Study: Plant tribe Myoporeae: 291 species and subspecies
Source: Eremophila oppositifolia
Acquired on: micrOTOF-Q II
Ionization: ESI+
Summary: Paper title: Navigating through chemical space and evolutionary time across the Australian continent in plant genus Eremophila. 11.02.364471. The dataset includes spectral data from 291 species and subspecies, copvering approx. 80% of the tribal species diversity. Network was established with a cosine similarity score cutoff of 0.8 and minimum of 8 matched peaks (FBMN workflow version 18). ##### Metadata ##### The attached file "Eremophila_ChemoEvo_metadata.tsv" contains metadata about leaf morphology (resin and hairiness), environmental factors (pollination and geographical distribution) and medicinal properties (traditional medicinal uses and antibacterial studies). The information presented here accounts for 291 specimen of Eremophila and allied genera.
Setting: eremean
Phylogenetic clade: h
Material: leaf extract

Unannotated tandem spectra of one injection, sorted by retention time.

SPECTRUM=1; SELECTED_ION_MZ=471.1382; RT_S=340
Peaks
[71.048,30]
[85.028,31]
[105.030,5]
[121.014,5]
[123.046,6]
[124.083,5]
[129.054,14]
[130.063,4]
[163.038,100]
[164.038,7]
[177.053,9]
[181.049,9]
[206.048,7]
[233.052,5]
[291.080,6]
[301.140,5]
[305.096,5]
[325.098,7]

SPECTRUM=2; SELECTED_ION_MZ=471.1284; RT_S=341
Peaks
[71.024,6]
[71.048,21]
[75.050,9]
[81.035,5]
[85.027,43]
[127.035,7]
[129.052,25]
[130.049,7]
[163.039,100]
[164.041,15]
[169.050,5]
[177.055,11]
[181.049,6]
[195.090,8]
[203.116,5]
[203.149,8]
[206.040,14]
[325.081,13]

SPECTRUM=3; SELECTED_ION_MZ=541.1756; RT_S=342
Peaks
[145.022,3]
[149.097,4]
[177.056,100]
[178.054,13]
[179.064,6]
[195.067,4]
[203.090,4]
[321.102,7]
[327.142,3]
[339.113,11]

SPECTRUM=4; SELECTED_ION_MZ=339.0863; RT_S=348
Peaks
[69.034,6]
[81.030,10]
[85.029,6]
[109.028,7]
[145.032,33]
[149.058,7]
[149.105,5]
[177.053,100]
[178.056,12]

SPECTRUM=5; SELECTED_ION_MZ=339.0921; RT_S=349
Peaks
[69.030,7]
[81.031,12]
[105.034,5]
[117.035,8]
[145.028,35]
[153.068,5]
[177.055,100]
[178.055,14]
[295.167,5]

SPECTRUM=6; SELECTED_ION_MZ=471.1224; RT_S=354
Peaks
[71.048,20]
[85.028,34]
[97.027,4]
[121.119,3]
[129.057,17]
[129.103,3]
[144.070,3]
[147.032,4]
[147.066,6]
[149.095,3]
[163.038,100]
[164.043,11]
[164.077,4]
[165.060,3]
[177.051,15]
[181.045,4]
[195.069,4]
[203.088,3]
[206.042,12]
[207.057,3]
[321.099,3]
[325.090,20]

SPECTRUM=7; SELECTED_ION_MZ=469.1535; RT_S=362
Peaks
[71.048,32]
[75.043,5]
[85.028,37]
[97.025,8]
[105.035,20]
[111.040,4]
[123.076,5]
[127.044,6]
[128.042,5]
[129.056,24]
[147.063,6]
[149.054,5]
[163.038,100]
[164.040,12]
[167.068,7]
[167.109,4]
[181.053,6]
[185.082,4]
[186.110,4]
[203.091,59]
[204.093,5]
[217.048,4]
[249.073,9]
[250.108,4]
[267.077,6]
[268.078,4]
[279.098,4]
[325.094,16]

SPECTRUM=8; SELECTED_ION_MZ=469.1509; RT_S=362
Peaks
[71.014,5]
[71.047,21]
[85.028,31]
[93.070,4]
[97.023,5]
[105.035,15]
[109.027,5]
[111.038,6]
[111.098,4]
[123.041,4]
[127.038,8]
[129.052,13]
[129.081,7]
[145.044,6]
[147.067,8]
[163.038,100]
[164.040,10]
[167.070,8]
[181.046,5]
[185.081,6]
[186.079,4]
[203.090,80]
[204.094,14]
[249.074,17]
[250.075,4]
[291.075,4]
[325.086,15]

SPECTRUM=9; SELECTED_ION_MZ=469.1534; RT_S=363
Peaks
[71.048,21]
[83.046,4]
[85.030,14]
[93.071,6]
[95.086,4]
[97.030,9]
[105.033,24]
[109.027,6]
[127.037,4]
[129.054,10]
[135.043,4]
[145.046,4]
[147.058,4]
[163.039,57]
[164.040,6]
[167.075,9]
[177.051,4]
[185.077,9]
[203.093,100]
[204.098,9]
[225.186,4]
[229.078,5]
[249.075,11]
[267.079,7]
[311.223,4]
[325.091,7]
[435.160,5]

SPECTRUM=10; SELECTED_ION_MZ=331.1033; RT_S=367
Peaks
[67.057,5]
[79.069,6]
[81.071,14]
[82.070,5]
[91.054,7]
[103.054,10]
[109.063,9]
[111.040,11]
[122.100,7]
[123.044,9]
[131.049,100]
[132.053,12]
[137.062,14]
[149.095,10]

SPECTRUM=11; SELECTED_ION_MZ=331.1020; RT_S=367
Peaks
[62.027,3]
[67.052,4]
[77.041,5]
[79.052,4]
[81.030,4]
[81.070,12]
[81.107,4]
[82.068,3]
[91.055,8]
[93.074,3]
[95.048,3]
[99.042,3]
[103.053,17]
[107.046,3]
[109.069,7]
[111.049,3]
[119.048,4]
[119.082,3]
[131.050,100]
[132.052,14]
[133.071,4]
[137.062,5]
[149.090,7]
[165.057,4]
[279.144,4]

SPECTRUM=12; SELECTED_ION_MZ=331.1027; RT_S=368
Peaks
[77.040,4]
[79.053,4]
[81.069,12]
[91.054,6]
[93.070,4]
[103.054,18]
[109.067,8]
[119.052,6]
[131.049,100]
[132.052,7]
[137.059,9]
[149.060,3]
[149.105,2]
[163.046,2]
[165.052,4]

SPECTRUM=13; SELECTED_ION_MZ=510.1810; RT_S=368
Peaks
[91.051,3]
[93.070,9]
[103.053,4]
[104.059,5]
[109.064,5]
[111.048,4]
[119.051,4]
[119.089,4]
[120.085,4]
[121.102,10]
[122.112,4]
[123.044,4]
[124.062,4]
[131.049,100]
[132.056,5]
[137.059,9]
[149.096,13]
[163.044,6]
[165.054,28]
[167.104,7]
[177.054,8]
[183.065,9]
[199.081,4]
[202.072,4]
[267.120,4]
[313.101,6]
[331.116,15]
[493.255,4]

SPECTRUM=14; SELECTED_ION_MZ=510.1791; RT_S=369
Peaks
[85.030,3]
[103.053,4]
[109.066,3]
[119.048,3]
[119.084,5]
[121.100,3]
[123.040,6]
[131.050,100]
[132.051,8]
[133.060,3]
[137.057,5]
[147.044,4]
[149.063,7]
[149.097,7]
[150.098,5]
[165.055,18]
[166.058,3]
[167.105,6]
[177.054,11]
[181.052,3]
[183.065,9]
[293.153,3]
[311.183,3]
[312.144,3]
[313.128,4]
[331.110,8]
[339.089,3]
[439.159,3]

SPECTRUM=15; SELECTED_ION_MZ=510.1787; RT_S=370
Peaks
[77.039,2]
[79.056,3]
[85.024,3]
[87.040,3]
[91.050,3]
[93.069,3]
[103.054,6]
[109.065,4]
[121.102,8]
[123.117,3]
[128.041,3]
[131.049,100]
[132.051,14]
[137.058,7]
[145.051,5]
[149.053,3]
[149.096,4]
[159.079,3]
[163.035,3]
[165.053,31]
[167.105,3]
[177.053,7]
[183.061,8]
[203.027,3]
[301.161,3]
[311.172,3]
[313.111,5]
[331.112,16]

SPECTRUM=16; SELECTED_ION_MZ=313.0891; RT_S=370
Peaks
[77.038,4]
[81.030,4]
[81.071,4]
[103.055,21]
[111.080,4]
[121.105,3]
[131.048,100]
[132.052,11]
[149.090,3]
[151.037,6]
[165.064,6]
[175.165,3]

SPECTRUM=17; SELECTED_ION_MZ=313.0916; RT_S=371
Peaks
[79.056,5]
[81.068,6]
[91.059,5]
[103.054,22]
[109.063,4]
[121.105,3]
[131.048,100]
[132.052,14]
[149.096,4]
[151.036,6]

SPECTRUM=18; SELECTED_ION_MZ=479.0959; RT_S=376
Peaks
[85.030,5]
[121.106,5]
[127.042,6]
[135.125,7]
[142.088,18]
[163.038,100]
[164.040,11]
[164.066,6]
[177.056,19]
[307.072,10]
[317.091,7]
[325.092,8]
[326.093,11]
[399.114,5]

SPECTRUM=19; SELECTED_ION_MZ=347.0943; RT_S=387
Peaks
[79.053,11]
[103.049,6]
[121.061,6]
[131.048,100]
[132.081,7]
[135.044,11]
[135.110,5]
[136.049,6]
[149.052,7]
[150.094,5]
[153.057,6]
[163.042,9]
[177.070,5]
[177.102,7]
[197.108,6]
[270.050,7]

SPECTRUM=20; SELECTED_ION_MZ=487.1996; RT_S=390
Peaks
[85.029,5]
[105.081,5]
[113.073,4]
[127.043,8]
[131.055,6]
[141.126,4]
[149.096,100]
[150.097,11]
[163.074,5]
[167.105,10]
[177.053,8]
[293.135,14]
[311.140,14]

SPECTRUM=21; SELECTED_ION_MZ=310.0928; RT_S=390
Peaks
[81.030,7]
[81.106,4]
[93.069,10]
[97.035,6]
[103.054,17]
[105.074,7]
[121.099,7]
[131.055,27]
[134.059,11]
[139.110,5]
[147.042,8]
[149.094,25]
[150.106,6]
[151.146,5]
[162.052,7]
[180.065,100]
[181.064,11]

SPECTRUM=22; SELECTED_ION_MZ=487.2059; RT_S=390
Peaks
[85.025,4]
[93.073,4]
[97.035,4]
[105.068,5]
[108.103,4]
[121.098,16]
[131.045,5]
[137.112,5]
[147.050,8]
[149.096,100]
[150.099,12]
[163.034,6]
[163.075,7]
[167.105,6]
[177.050,5]
[179.066,4]
[195.060,5]
[293.130,11]
[311.150,7]
[311.188,6]
[325.134,4]

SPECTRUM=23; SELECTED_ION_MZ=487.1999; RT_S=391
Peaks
[79.050,4]
[85.025,3]
[93.072,6]
[105.066,5]
[107.098,5]
[109.030,3]
[121.100,7]
[131.059,3]
[131.089,5]
[134.067,3]
[135.079,4]
[147.041,3]
[149.096,100]
[150.100,13]
[153.097,3]
[163.076,7]
[167.106,7]
[275.176,3]
[293.146,5]
[311.149,10]
[312.197,3]
[323.060,3]
[339.109,5]

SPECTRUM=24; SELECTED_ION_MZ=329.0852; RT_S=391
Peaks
[79.053,14]
[95.083,6]
[103.055,17]
[107.067,9]
[121.099,9]
[131.049,100]
[132.048,12]
[147.062,6]
[151.068,8]
[167.104,8]
[181.046,10]
[217.152,5]
[227.101,7]
[232.128,6]

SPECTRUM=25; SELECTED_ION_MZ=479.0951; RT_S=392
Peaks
[81.031,2]
[85.027,15]
[97.029,7]
[109.030,2]
[127.053,5]
[145.051,5]
[149.094,2]
[163.041,7]
[177.057,3]
[216.126,2]
[267.108,3]
[311.134,2]
[317.064,100]
[318.072,15]
[319.081,2]

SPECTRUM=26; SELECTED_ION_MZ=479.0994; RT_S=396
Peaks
[85.028,12]
[97.030,3]
[99.043,3]
[127.040,5]
[145.047,7]
[163.034,2]
[317.065,100]
[318.068,19]
[319.066,4]

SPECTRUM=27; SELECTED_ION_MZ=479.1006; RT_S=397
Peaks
[85.028,13]
[97.026,5]
[127.039,5]
[145.046,5]
[177.051,2]
[317.065,100]
[317.165,4]
[318.073,14]

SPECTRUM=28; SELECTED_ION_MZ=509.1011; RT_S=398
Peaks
[85.030,9]
[97.027,6]
[107.055,4]
[109.124,3]
[127.044,6]
[131.048,8]
[137.095,8]
[145.049,6]
[153.088,6]
[163.041,8]
[167.105,3]
[177.054,39]
[178.058,6]
[189.138,4]
[195.124,3]
[207.086,3]
[245.041,3]
[262.140,3]
[313.134,3]
[339.108,6]
[347.077,100]
[348.081,16]
[349.071,4]

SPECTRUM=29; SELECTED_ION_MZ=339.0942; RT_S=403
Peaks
[69.031,4]
[85.024,7]
[97.029,4]
[117.033,5]
[123.061,4]
[145.029,25]
[177.053,100]
[177.137,4]
[178.060,11]
[178.106,4]
[231.091,4]

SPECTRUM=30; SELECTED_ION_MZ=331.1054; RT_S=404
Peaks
[71.017,4]
[81.069,8]
[91.051,11]
[95.050,5]
[103.052,27]
[109.062,9]
[121.098,6]
[131.050,100]
[132.051,7]
[137.057,11]
[147.041,6]
[149.062,7]
[149.098,11]
[153.015,5]
[180.109,4]
[181.095,5]
